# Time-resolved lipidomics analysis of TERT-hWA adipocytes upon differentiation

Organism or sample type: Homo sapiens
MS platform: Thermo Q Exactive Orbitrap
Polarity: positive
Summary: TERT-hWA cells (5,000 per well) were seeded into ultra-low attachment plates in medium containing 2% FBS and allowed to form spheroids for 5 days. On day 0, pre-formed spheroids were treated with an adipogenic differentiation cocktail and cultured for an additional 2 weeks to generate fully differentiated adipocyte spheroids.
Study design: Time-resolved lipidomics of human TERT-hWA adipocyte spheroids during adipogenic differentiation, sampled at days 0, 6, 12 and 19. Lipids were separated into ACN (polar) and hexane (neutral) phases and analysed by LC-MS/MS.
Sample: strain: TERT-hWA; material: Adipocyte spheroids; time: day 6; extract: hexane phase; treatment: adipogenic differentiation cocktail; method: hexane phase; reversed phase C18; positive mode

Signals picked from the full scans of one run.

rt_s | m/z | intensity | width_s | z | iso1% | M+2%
1009 | 892.7959 | 9.1e4 | 48 | 1 | 61 | -
1009 | 632.6344 | 6.0e4 | 11 | - | - | -
1009 | 285.1313 | 4.9e4 | 58 | - | - | -
1009 | 450.3582 | 4.8e4 | 230 | - | - | -
1009 | 293.2098 | 4.1e4 | 21 | - | - | -
1012 | 861.6377 | 9.0e4 | 11 | - | - | -
1012 | 427.8471 | 6.4e4 | 503 | - | - | -
1012 | 300.2170 | 3.7e4 | 51 | - | - | -
1012 | 310.2005 | 3.6e4 | 32 | - | - | -
1014 | 845.6637 | 2.1e5 | 16 | 1 | 63 | -
1014 | 871.7351 | 1.2e5 | 21 | 1 | 67 | -
1014 | 721.5781 | 7.7e4 | 13 | - | - | -
1014 | 276.1193 | 4.8e4 | 61 | - | - | -
1014 | 276.2173 | 4.3e4 | 211 | - | - | -
1014 | 330.3007 | 3.8e4 | 27 | - | - | -
1014 | 332.0058 | 3.7e4 | 40 | - | - | -
1017 | 814.6930 | 1.5e5 | 48 | 1 | 53 | -
1017 | 866.7802 | 1.3e5 | 19 | 1 | 59 | -
1017 | 930.6109 | 1.1e5 | 24 | - | - | -
1017 | 890.7819 | 1.0e5 | 122 | - | - | -
1017 | 699.5962 | 1.0e5 | 13 | - | - | -
1017 | 946.5844 | 7.6e4 | 19 | - | - | -
1017 | 674.7752 | 4.4e4 | 48 | - | - | -
1017 | 439.8723 | 4.4e4 | 64 | - | - | -
1017 | 886.7695 | 4.2e4 | 50 | - | - | -
1020 | 996.7466 | 2.0e5 | 13 | 1 | 73 | 34
1020 | 968.7158 | 1.3e5 | 13 | 1 | 85 | -
1020 | 909.6393 | 1.1e5 | 13 | 1 | 60 | -
1020 | 750.6360 | 9.9e4 | 16 | - | - | -
1020 | 303.2896 | 4.7e4 | 66 | - | - | -
1020 | 332.8401 | 4.2e4 | 154 | - | - | -
1020 | 751.5632 | 4.2e4 | 48 | - | - | -
1020 | 289.1413 | 4.1e4 | 21 | - | - | -
1022 | 828.8103 | 1.0e5 | 589 | - | - | -
1022 | 393.2878 | 5.6e4 | 42 | - | - | -
1022 | 319.2844 | 3.8e4 | 27 | - | - | -
1025 | 863.6352 | 9.8e4 | 16 | - | - | -
1025 | 804.7077 | 7.8e4 | 13 | - | - | -
1025 | 304.3003 | 4.4e4 | 158 | - | - | -
1025 | 257.0999 | 4.1e4 | 155 | - | - | -
